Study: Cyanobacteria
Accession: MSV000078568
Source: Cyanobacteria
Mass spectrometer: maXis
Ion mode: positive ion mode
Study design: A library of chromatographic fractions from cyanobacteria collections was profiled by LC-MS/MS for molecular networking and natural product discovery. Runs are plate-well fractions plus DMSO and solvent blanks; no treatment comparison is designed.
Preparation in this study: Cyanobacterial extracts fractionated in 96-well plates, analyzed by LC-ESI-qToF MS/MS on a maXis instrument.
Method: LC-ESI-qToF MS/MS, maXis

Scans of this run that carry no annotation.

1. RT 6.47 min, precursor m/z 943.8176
strong (>30%): 121.099 281.101 323.141 395.170 446.238 447.241 471.176 481.211 485.199 567.238 581.253 657.260 668.312 753.323

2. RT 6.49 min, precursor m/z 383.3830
strong (>30%): 323.197
medium (5-30%): 131.087 172.945 201.025 207.113 211.116 223.157 236.171 258.123 324.201 328.164 341.206 353.098 381.193

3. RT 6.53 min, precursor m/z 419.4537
strong (>30%): 178.095 206.090 217.115 219.098 220.103 273.111 287.156 291.121 292.125 300.151 331.153 341.207 385.234
medium (5-30%): 233.114

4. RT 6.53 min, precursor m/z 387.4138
strong (>30%): 77.925 125.059 140.056 181.160 196.109 221.149 243.154 249.173 308.908 335.130 348.164 383.273 385.210 385.288

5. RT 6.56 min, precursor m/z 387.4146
strong (>30%): 167.998 179.106 232.036 237.162 253.052 271.177 296.104 307.223 339.681 367.285 368.698 371.181 385.238 385.289

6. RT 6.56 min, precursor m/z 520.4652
strong (>30%): 148.088 178.035 217.052 301.193 362.864 375.133 376.251 380.175 404.719 470.029 474.319 486.732 499.200 517.187

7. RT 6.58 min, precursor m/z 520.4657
strong (>30%): 112.114 137.103 187.111 239.969 267.046 352.212 385.162 389.050 409.888 426.160 460.234 463.303 517.371 518.370

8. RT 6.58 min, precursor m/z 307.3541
strong (>30%): 107.086 110.105 123.042 134.109 184.170 186.809 257.123 262.147 262.914 269.108 270.108 280.976 291.156 305.205

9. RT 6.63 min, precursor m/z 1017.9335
strong (>30%): 520.245
medium (5-30%): 521.247 522.242 523.245

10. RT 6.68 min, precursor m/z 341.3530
strong (>30%): 322.226 322.728
medium (5-30%): 112.023 131.000 209.114 209.137 217.129 221.137 237.086 246.942 267.166 285.172 323.231 339.343

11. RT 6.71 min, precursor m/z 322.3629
strong (>30%): 120.091 157.066 176.075 199.147 199.209 236.137 237.187 251.200 257.234 263.079 265.755 267.161 285.230 320.219

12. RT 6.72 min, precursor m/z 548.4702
strong (>30%): 105.089 141.087 187.144 207.136 278.145 324.890 335.185 399.253 411.137 435.203 475.129 489.687 530.306 530.393

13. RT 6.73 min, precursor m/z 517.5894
strong (>30%): 213.092 230.170 251.080 270.132 276.117 277.156 287.180 305.216 341.054 343.126 349.195 405.243 432.216 433.275

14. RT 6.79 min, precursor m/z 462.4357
strong (>30%): 146.067 337.156 338.155 460.234
medium (5-30%): 145.014 244.969 265.099 266.066 292.167 319.204 325.226 343.228 431.252 440.741

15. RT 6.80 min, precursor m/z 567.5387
strong (>30%): 243.048 249.163 283.171 421.243 422.238 465.243 479.243 479.310 494.260 495.264 507.271 538.271 565.277 565.367

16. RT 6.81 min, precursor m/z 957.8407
strong (>30%): 409.179 462.237 463.240 572.248 581.256 767.350
medium (5-30%): 185.137 237.118 327.153 471.195 481.211 522.246 571.239 743.305

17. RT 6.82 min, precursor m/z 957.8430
strong (>30%): 281.093 295.123 367.134 462.240 467.194 481.206 495.217 509.235 581.242 585.250 653.268 767.348 853.392 953.501

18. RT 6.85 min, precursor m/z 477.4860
strong (>30%): 91.055 147.125 159.082 177.098 201.007 235.128 279.110 317.184 358.110 379.054 385.758 438.042 475.254 475.805

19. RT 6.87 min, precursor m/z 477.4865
strong (>30%): 125.065 165.022 187.105 272.179 275.129 307.182 330.165 332.229 351.187 397.671 418.777 446.739 475.321 475.805

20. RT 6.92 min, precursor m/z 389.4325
strong (>30%): 143.084 150.087 191.136 230.027 250.182 260.204 261.207 262.176 262.208 263.056 305.114 361.916 372.282 387.244

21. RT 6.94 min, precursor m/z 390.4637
strong (>30%): 236.158 261.206 262.177 302.204
medium (5-30%): 153.049 250.177 263.182 276.193 278.209 293.195 315.174 351.685 373.286 388.262

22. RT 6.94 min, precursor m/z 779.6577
strong (>30%): 143.087 205.980 247.098 252.109 259.976 269.152 288.926 291.159 305.215 466.201 653.785 668.834 693.251 777.450

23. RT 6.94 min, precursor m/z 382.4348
strong (>30%): 129.096 165.134 199.077 205.102 220.017 234.166 281.142 291.200 293.173 303.060 305.049 305.210 306.148 321.134

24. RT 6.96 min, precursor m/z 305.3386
strong (>30%): 105.024 133.098 152.988 159.075 174.053 185.091 185.131 220.936 257.188 270.894 274.199 286.213 303.174 303.229

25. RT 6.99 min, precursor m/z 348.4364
strong (>30%): 119.083 135.076 136.126 179.093 238.122 253.083 259.136 263.194 270.317 292.087 293.175 312.260 333.280 339.156

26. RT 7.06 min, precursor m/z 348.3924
strong (>30%): 81.942 117.067 131.102 137.127 178.097 178.171 187.148 222.190 237.224 251.062 268.722 293.249 301.205 329.245

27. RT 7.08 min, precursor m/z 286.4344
strong (>30%): 268.298 284.330
medium (5-30%): 112.119 129.091 162.107 169.110 205.163 217.050 217.112 235.063 257.143 261.758 274.161 284.292

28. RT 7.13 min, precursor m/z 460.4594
strong (>30%): 90.988 157.097 173.131 179.102 185.049 186.082 189.082 196.038 235.206 254.082 329.169 342.216 379.005 381.173

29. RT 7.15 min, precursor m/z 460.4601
strong (>30%): 460.261

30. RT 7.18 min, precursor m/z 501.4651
strong (>30%): 381.204 441.226
medium (5-30%): 321.182 322.185 382.207 413.230 442.228
weak (<5%): 159.118 353.210 414.234 443.229 466.244 467.229 468.227
